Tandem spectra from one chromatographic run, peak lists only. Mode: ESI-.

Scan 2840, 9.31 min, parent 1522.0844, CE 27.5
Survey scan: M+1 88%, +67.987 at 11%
50-100%: 303.233. 15-50%: 255.233	738.511. 0-15%: 132.578	175.474	179.105	281.249	512.322	634.462	1089.747.

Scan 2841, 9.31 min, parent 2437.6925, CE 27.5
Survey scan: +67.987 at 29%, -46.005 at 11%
50-100%: 279.233. 15-50%: 211.393	215.957	230.065	473.250	509.615	1519.903	1760.582.

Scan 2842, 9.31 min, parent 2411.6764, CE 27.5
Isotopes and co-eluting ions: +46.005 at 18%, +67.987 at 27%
50-100%: 279.233	1514.976. 15-50%: 233.739	313.353	408.219	408.274	908.434	984.820.

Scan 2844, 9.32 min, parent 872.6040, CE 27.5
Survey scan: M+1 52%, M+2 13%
50-100%: 89.025. 15-50%: 91.976	112.987	279.233. 0-15%: 67.906	88.019	90.877	316.120	392.059.

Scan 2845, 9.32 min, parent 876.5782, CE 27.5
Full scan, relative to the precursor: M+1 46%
50-100%: 91.974	283.266. 15-50%: 84.983	85.891	155.201	281.226	615.754	616.335	741.501.

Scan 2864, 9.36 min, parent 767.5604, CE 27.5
50-100%: 288.293. 15-50%: 91.976	241.218	303.232	304.237. 0-15%: 133.844	255.234	282.251	284.255	305.241.

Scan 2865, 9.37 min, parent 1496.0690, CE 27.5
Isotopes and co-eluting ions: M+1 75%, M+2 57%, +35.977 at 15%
50-100%: 255.233	303.234	1112.831	1246.095. 15-50%: 236.195	337.735	620.577.

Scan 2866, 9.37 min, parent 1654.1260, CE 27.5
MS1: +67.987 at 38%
50-100%: 279.233. 15-50%: 116.427	121.287	128.894	187.467	200.186	239.205	281.250	462.260	608.183.

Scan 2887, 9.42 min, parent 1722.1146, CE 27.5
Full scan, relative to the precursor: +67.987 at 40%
50-100%: 412.470	478.803	521.022	1514.249. 15-50%: 134.744	138.714	158.845.

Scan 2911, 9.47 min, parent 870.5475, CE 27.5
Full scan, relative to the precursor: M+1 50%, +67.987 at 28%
50-100%: 112.987. 15-50%: 91.972	91.979. 0-15%: 61.988	80.886	533.844	613.052.

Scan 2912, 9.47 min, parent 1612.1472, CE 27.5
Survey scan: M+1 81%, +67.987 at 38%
50-100%: 279.233. 15-50%: 255.233	281.249. 0-15%: 280.237	329.248	330.251	728.218	768.558	883.882	907.316.

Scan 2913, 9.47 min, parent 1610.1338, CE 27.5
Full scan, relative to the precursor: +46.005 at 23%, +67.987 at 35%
50-100%: 255.233	279.233. 15-50%: 285.257	329.249	742.543. 0-15%: 288.293	303.232	411.174	427.602	792.558.

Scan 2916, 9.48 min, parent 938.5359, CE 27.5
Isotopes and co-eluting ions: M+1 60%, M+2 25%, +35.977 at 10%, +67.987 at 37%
50-100%: 91.977	112.987. 15-50%: 76.991	131.955	393.478.

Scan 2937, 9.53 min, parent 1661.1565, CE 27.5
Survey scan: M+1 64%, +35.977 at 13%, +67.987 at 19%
50-100%: 255.234	329.249. 15-50%: 285.258	330.253	792.555	793.562. 0-15%: 256.237	286.261	480.312	792.410.

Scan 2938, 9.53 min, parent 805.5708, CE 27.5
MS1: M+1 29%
50-100%: 91.974	279.233	280.236. 15-50%: 91.980	255.234	256.237	281.239	491.873. 0-15%: 380.182	407.252.

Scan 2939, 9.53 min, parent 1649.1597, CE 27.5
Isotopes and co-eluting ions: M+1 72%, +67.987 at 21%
50-100%: 130.767	133.783	225.771	246.030	260.541	271.764	286.409	367.115	515.112	556.081.

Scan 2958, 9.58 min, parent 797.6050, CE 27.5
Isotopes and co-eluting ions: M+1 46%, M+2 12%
50-100%: 288.293. 15-50%: 241.218. 0-15%: 91.978	168.044	287.287	466.294	737.584.

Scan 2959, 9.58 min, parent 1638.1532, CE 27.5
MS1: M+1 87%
50-100%: 885.551. 15-50%: 241.012	283.264	303.233. 0-15%: 152.997	223.002	305.249	329.249	419.258	581.311.

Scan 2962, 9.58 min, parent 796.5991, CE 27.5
50-100%: 287.286. 15-50%: 241.218. 0-15%: 91.976	168.044	466.293	736.579.

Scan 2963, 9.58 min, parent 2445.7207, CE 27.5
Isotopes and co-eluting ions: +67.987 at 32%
50-100%: 885.552. 15-50%: 241.012	283.264	303.233	886.548. 0-15%: 223.002	419.258	581.313	723.528	925.780.

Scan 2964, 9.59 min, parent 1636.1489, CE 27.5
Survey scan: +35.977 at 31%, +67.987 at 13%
50-100%: 255.233	305.248	329.249. 15-50%: 279.233	480.308	768.555	792.552. 0-15%: 198.813	285.259	903.960.

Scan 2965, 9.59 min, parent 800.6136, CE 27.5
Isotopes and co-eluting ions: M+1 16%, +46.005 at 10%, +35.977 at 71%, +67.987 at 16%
50-100%: 288.293	289.296	290.299. 15-50%: 91.973	241.218	242.221. 0-15%: 243.224	291.302	698.237	740.588.

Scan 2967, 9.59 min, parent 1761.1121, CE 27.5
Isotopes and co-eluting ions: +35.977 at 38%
50-100%: 885.549. 15-50%: 241.013	283.265	303.233	581.309	886.556. 0-15%: 398.120	419.258	437.256	909.111.

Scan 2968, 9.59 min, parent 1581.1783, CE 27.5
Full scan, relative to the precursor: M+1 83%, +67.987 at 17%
50-100%: 288.293	305.249. 15-50%: 241.218	255.232	279.233	737.585	768.552	1259.407	1279.583	1468.877.

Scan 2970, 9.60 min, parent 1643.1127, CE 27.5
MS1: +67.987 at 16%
50-100%: 283.264	885.551	886.553. 15-50%: 241.013	303.233	304.238	419.256	446.451	449.614	477.205.

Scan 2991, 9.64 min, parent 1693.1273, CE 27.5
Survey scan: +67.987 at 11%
50-100%: 885.550	886.554. 15-50%: 241.013	283.265	303.233	419.257	581.310. 0-15%: 152.997	223.002	304.236.

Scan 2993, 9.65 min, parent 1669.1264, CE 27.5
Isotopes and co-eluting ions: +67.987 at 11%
50-100%: 885.549. 15-50%: 241.012	283.265	303.233. 0-15%: 152.996	223.002	297.038	419.259	581.311	836.204.

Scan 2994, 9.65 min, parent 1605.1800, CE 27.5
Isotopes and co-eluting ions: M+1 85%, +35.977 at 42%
50-100%: 288.293	329.249. 15-50%: 241.218	255.233	285.259	480.314	737.583	792.554. 0-15%: 694.458	1549.549.

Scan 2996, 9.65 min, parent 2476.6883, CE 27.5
50-100%: 885.551. 15-50%: 241.013	283.264	303.233	886.558. 0-15%: 208.029	363.794	533.838	686.379	801.220.

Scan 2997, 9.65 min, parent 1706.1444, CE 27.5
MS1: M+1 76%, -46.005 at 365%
50-100%: 885.549. 15-50%: 241.012	283.264	303.232	752.012	841.004	863.919	1222.646. 0-15%: 581.309	615.025.

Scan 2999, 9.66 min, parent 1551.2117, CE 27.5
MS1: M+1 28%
50-100%: 288.293. 15-50%: 241.217	737.586	738.593	768.833	800.384	981.469	1026.743	1156.936	1414.603.

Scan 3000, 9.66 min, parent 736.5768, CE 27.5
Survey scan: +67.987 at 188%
50-100%: 287.286. 15-50%: 91.972	91.979	241.217	255.233. 0-15%: 117.034	141.141	173.188	281.176	399.396.

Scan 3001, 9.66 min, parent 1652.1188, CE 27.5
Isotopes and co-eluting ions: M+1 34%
50-100%: 885.555	886.551. 15-50%: 154.266	241.013	283.264	303.234	339.145	419.260	434.778	626.266.

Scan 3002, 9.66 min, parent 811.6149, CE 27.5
50-100%: 303.233	304.237. 15-50%: 288.293	464.314	465.318. 0-15%: 91.974	224.070	241.218	259.243	260.247.

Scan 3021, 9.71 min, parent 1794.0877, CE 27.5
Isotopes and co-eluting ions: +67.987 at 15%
50-100%: 885.550. 15-50%: 241.012	283.264	303.233	886.547. 0-15%: 152.997	297.037	419.257	581.312	1191.843.

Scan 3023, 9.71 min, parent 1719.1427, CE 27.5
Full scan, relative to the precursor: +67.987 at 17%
50-100%: 885.548	886.555. 15-50%: 241.013	283.264	303.233	419.257	581.311. 0-15%: 259.244	304.236	603.653.

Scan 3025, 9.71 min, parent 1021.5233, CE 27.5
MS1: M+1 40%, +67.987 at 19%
50-100%: 885.551. 15-50%: 91.971	91.978	241.012	280.059	283.266	303.232	581.304. 0-15%: 152.995	664.597.

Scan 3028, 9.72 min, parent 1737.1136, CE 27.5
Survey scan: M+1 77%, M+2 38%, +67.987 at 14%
50-100%: 885.552. 15-50%: 241.012	254.238	281.223	283.264	386.908	660.147	753.264	1540.436. 0-15%: 292.195.

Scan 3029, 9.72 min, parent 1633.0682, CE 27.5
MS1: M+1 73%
50-100%: 885.549. 15-50%: 241.013	283.261	303.234	635.882	898.769	917.689	1171.010	1587.365	1594.601.

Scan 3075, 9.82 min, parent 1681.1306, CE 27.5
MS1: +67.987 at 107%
50-100%: 885.550. 15-50%: 205.916	283.265	323.550	348.778	1395.473. 0-15%: 124.183.

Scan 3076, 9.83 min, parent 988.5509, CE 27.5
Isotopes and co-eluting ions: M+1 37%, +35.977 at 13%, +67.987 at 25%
50-100%: 91.974	112.987. 0-15%: 84.959	111.962	160.207	710.310.

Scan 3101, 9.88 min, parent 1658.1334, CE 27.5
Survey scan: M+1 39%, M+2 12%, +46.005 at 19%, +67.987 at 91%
50-100%: 861.548	862.552. 15-50%: 241.013	283.267	335.329	345.692	358.234	500.751	791.611	1026.987.

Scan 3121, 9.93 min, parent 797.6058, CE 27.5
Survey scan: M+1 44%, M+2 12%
50-100%: 288.293. 15-50%: 241.218. 0-15%: 91.976	168.045	287.285	466.294	737.580.

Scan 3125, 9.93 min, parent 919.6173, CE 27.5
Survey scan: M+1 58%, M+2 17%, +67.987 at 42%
50-100%: 112.987. 15-50%: 91.974	791.612. 0-15%: 83.020	168.045	719.156.

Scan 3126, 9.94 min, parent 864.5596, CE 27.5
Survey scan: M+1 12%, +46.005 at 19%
50-100%: 91.975	284.268	331.264	864.561. 15-50%: 241.011	243.018	279.233	281.238	283.264	583.317.

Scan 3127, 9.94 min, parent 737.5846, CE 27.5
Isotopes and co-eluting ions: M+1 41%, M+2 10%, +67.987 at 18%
50-100%: 288.293. 15-50%: 91.978	241.219. 0-15%: 91.972	159.106.

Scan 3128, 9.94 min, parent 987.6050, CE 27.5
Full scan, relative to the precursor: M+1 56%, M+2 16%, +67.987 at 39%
50-100%: 112.987. 15-50%: 91.971	91.977	791.606. 0-15%: 84.878	243.814	973.461.

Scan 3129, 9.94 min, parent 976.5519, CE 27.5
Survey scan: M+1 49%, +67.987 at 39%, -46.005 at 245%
50-100%: 112.987. 15-50%: 91.974. 0-15%: 95.936	134.993	156.883	315.067	524.570	527.975	949.954.

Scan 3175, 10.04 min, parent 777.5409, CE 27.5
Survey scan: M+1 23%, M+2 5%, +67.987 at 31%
50-100%: 288.293. 15-50%: 241.218. 0-15%: 61.001	77.025	91.972	91.978	140.013	709.548.

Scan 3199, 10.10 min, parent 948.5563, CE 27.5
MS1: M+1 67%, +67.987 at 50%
50-100%: 112.987. 15-50%: 91.977. 0-15%: 410.688	462.062	505.160	523.734.

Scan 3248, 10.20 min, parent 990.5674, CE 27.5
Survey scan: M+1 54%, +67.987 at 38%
50-100%: 112.987. 15-50%: 91.973. 0-15%: 146.952	159.031	189.805	336.945	751.972.

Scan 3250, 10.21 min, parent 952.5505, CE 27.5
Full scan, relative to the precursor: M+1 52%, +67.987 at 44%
50-100%: 112.987. 15-50%: 91.974. 0-15%: 80.049	105.874	189.200	275.700	372.360	458.196	577.554	778.756.

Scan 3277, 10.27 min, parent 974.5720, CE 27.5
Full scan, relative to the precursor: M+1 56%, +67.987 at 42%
50-100%: 112.987. 15-50%: 91.975	101.019	262.171	305.177	419.990	486.005	531.788	634.094	776.664.

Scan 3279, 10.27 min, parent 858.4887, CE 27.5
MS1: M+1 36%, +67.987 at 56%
50-100%: 91.979	303.233. 15-50%: 91.972	143.920	263.140	325.257	461.366	504.356. 0-15%: 90.913.

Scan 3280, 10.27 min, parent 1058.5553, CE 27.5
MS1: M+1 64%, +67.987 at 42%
50-100%: 91.973	112.987. 15-50%: 91.994	139.014	377.350	543.925. 0-15%: 163.118	182.067	312.191	399.041.

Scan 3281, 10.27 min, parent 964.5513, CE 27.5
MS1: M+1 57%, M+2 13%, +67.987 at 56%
50-100%: 91.978	112.987. 15-50%: 102.131	216.940	468.333.

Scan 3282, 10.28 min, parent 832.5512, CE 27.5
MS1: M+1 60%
50-100%: 91.978	329.249. 15-50%: 77.019	130.936	220.927	252.856	281.737	383.439	455.153.

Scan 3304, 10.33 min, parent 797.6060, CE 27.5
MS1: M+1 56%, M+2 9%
50-100%: 288.293. 15-50%: 91.976	241.218. 0-15%: 56.924	79.062	365.915	381.265	662.012	680.769	737.582.

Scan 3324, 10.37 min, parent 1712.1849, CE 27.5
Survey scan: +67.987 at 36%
50-100%: 283.268	327.233. 15-50%: 283.242	328.237	508.342	818.571	819.574. 0-15%: 284.270	1372.430	1604.954.

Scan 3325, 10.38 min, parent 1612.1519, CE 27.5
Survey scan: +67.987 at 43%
50-100%: 255.233	327.233. 15-50%: 283.240	283.265	718.539	819.583. 0-15%: 256.236	284.268	719.541	818.568.

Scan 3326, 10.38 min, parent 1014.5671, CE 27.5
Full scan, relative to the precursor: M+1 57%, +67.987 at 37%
50-100%: 112.987. 15-50%: 91.975. 0-15%: 125.871	199.173	251.726	485.987	732.652	921.043.

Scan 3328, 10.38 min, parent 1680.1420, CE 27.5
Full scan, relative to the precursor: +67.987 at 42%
50-100%: 154.243	230.520	255.233	270.241	298.258	373.639	462.001	492.531	590.364	802.975.

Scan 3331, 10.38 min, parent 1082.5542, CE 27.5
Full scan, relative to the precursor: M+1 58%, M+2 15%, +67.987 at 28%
50-100%: 91.975	112.987. 0-15%: 125.949	133.877	426.362	595.487.

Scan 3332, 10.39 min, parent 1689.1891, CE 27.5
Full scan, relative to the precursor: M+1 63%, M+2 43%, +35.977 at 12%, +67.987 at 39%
50-100%: 283.267	327.233	331.262	375.473	642.373	653.555	703.589. 15-50%: 305.247	314.439	434.169.

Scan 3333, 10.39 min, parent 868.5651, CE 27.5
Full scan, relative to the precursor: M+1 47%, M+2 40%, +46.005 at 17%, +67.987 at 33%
50-100%: 91.975	283.265	327.233. 15-50%: 79.107	329.172	453.861	708.091.

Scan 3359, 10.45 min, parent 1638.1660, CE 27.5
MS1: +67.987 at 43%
50-100%: 281.249	327.233. 15-50%: 210.054	255.233	283.265	320.653	744.551	818.555	1129.641. 0-15%: 208.114.

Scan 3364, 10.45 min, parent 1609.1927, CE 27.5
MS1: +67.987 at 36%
50-100%: 715.575. 0-15%: 178.763	234.187	262.798	324.426	336.681	426.723	661.947	681.146	715.684.

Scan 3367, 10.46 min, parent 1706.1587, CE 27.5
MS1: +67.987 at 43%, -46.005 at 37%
50-100%: 231.024	408.130	413.495	417.374	441.672	886.658	986.254	1146.807	1317.415	1420.774.

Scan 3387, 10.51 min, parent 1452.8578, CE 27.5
50-100%: 306.083	1452.856. 15-50%: 158.047	1145.760	1149.339. 0-15%: 112.978	135.120	165.077	472.855.

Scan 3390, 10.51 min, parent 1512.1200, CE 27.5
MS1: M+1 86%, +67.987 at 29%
50-100%: 255.234. 15-50%: 718.542	1150.059. 0-15%: 110.108	143.157	243.741	312.035	469.547	647.692	963.991.

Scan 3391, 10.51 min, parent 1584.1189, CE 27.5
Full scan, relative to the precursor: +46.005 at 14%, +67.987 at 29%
50-100%: 303.233. 15-50%: 255.609	283.264	824.545	1065.212	1411.307. 0-15%: 147.112	151.094	215.343	224.719.

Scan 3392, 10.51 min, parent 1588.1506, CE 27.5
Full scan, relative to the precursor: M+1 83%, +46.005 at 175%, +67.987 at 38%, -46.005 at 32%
50-100%: 255.232	303.234	1088.257	1128.916	1355.053	1406.350. 15-50%: 144.033	230.082	254.842	673.158.

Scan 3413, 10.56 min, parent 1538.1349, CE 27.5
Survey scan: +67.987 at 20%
50-100%: 255.233	281.249. 15-50%: 718.542	744.554. 0-15%: 168.044	480.310	720.290	781.299	792.647	814.106.

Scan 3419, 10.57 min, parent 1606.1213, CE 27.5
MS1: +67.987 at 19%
50-100%: 112.987	420.228	569.292. 15-50%: 167.366	188.434	188.987	358.096	402.976	420.287	434.567.

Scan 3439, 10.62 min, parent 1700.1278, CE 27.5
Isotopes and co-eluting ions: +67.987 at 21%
50-100%: 121.786	124.765	151.835	185.827	324.067	426.021	514.182.

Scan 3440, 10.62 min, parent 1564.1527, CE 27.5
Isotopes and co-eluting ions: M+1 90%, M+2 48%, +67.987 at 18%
50-100%: 281.249. 15-50%: 255.233	744.556. 0-15%: 480.310.

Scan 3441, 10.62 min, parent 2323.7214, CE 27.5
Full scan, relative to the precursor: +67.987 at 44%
50-100%: 281.249. 15-50%: 255.233	744.555. 0-15%: 256.237	282.252	480.311	745.562.

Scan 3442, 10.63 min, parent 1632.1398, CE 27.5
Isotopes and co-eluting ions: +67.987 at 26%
50-100%: 112.987. 15-50%: 281.248. 0-15%: 199.420	202.653	235.232	255.233	282.252	480.485	744.553	838.910.

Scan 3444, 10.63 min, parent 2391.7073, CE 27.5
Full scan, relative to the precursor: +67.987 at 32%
50-100%: 281.249	744.558. 15-50%: 255.233	501.334. 0-15%: 184.854	224.464	236.330	312.182	350.255	388.384.

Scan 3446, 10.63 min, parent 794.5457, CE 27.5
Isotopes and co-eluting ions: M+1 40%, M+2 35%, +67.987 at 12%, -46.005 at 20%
50-100%: 281.249. 15-50%: 91.974	255.233	303.232. 0-15%: 78.960	121.944	168.044	283.265	508.706	744.560.

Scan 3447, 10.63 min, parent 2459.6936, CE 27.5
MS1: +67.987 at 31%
50-100%: 337.232	427.744	624.914	744.548	753.355	836.919	956.570	1083.215. 15-50%: 178.759	189.699.

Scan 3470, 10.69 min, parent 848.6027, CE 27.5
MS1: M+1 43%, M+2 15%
50-100%: 89.025. 15-50%: 91.977	281.248. 0-15%: 129.016	255.234	500.227	532.828	595.488	745.739	816.643.

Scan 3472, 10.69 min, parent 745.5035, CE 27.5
50-100%: 281.249	282.252. 15-50%: 255.233	256.237. 0-15%: 168.044	224.070	481.315.

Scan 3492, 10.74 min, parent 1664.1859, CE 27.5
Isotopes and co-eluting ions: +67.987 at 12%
50-100%: 303.233. 15-50%: 283.264	304.237	794.571	795.575. 0-15%: 168.044	259.243	284.268	508.341	509.344.

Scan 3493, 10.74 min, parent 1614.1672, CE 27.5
50-100%: 281.249	303.233. 15-50%: 255.233	283.264	744.556	794.571. 0-15%: 224.071	259.243	480.309	508.343.

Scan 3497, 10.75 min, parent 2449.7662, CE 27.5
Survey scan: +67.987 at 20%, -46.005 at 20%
50-100%: 281.249	303.233. 15-50%: 283.264	770.571	794.570. 0-15%: 279.234	508.341	1054.173	1281.006	1551.164.

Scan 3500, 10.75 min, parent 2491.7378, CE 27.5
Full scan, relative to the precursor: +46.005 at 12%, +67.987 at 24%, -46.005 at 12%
50-100%: 180.563	209.489	303.232	322.172	1633.005. 15-50%: 183.690.

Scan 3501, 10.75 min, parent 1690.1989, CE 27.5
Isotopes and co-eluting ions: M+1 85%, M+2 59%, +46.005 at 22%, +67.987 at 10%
50-100%: 303.234. 15-50%: 283.266	309.280	794.576	820.589. 0-15%: 188.623	204.518	230.542	474.898	519.984.

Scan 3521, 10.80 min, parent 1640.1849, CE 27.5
50-100%: 281.249	303.233. 15-50%: 279.234	283.265	307.265	770.572	794.574. 0-15%: 168.044	255.233	508.344.

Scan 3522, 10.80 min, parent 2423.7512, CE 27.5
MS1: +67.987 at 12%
50-100%: 281.249	303.233. 15-50%: 255.234	283.264	744.547	794.574. 0-15%: 508.339	744.430	745.561	795.574.

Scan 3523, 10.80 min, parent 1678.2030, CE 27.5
50-100%: 303.233. 15-50%: 283.264	304.237	795.580. 0-15%: 195.459	259.245	379.887	794.574	996.409	1455.832.

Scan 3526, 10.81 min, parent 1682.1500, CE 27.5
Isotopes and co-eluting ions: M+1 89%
50-100%: 193.256	199.919	303.234	472.974	505.972	613.724	776.738. 15-50%: 151.260	170.496.

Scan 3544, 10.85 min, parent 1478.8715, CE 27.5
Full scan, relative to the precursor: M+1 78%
50-100%: 306.082	1478.867. 15-50%: 113.026	158.048	966.983	1171.792. 0-15%: 155.146	449.033	644.602	657.894.

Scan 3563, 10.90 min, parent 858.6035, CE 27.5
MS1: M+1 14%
50-100%: 91.974	304.236	305.239. 15-50%: 283.265	284.268	285.271	286.274	303.233	306.243. 0-15%: 260.246.

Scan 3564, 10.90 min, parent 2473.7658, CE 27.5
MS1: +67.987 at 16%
50-100%: 303.233. 15-50%: 283.264	794.572. 0-15%: 259.243	284.268	304.237	508.341	795.577.

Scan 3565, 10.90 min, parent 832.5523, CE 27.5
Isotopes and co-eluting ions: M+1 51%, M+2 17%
50-100%: 281.249	282.252	327.232. 15-50%: 91.977	279.234	283.246	307.264	308.268	522.322	772.583.

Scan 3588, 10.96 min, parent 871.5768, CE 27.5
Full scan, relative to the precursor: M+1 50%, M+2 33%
50-100%: 61.988. 15-50%: 91.973. 0-15%: 64.953	303.235	304.236	486.919	652.081	656.094.

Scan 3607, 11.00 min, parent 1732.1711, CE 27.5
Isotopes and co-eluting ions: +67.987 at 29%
50-100%: 303.233	794.568. 15-50%: 283.265	284.888	628.993	932.157	1132.354. 0-15%: 138.650	168.639.

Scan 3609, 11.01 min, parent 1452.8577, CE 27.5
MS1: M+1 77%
50-100%: 306.083	1452.868. 15-50%: 158.047	205.878	443.929	783.367	915.037.

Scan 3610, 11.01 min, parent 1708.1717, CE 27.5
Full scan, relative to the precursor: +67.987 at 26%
50-100%: 239.607	279.233	303.234	402.235	502.649	558.766	801.867	835.851	1265.094	1281.225.

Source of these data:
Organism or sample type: Mus musculus
Acquired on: Thermo Q Exactive Orbitrap
Medium: high-fat diet
Material: blood plasma
Treatment: vehicle
Run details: sample source: Plasma; chromatography: Reversed phase; Thermo Acclaim C30 (150 x 2.1mm,3um); diet: HFD
Project: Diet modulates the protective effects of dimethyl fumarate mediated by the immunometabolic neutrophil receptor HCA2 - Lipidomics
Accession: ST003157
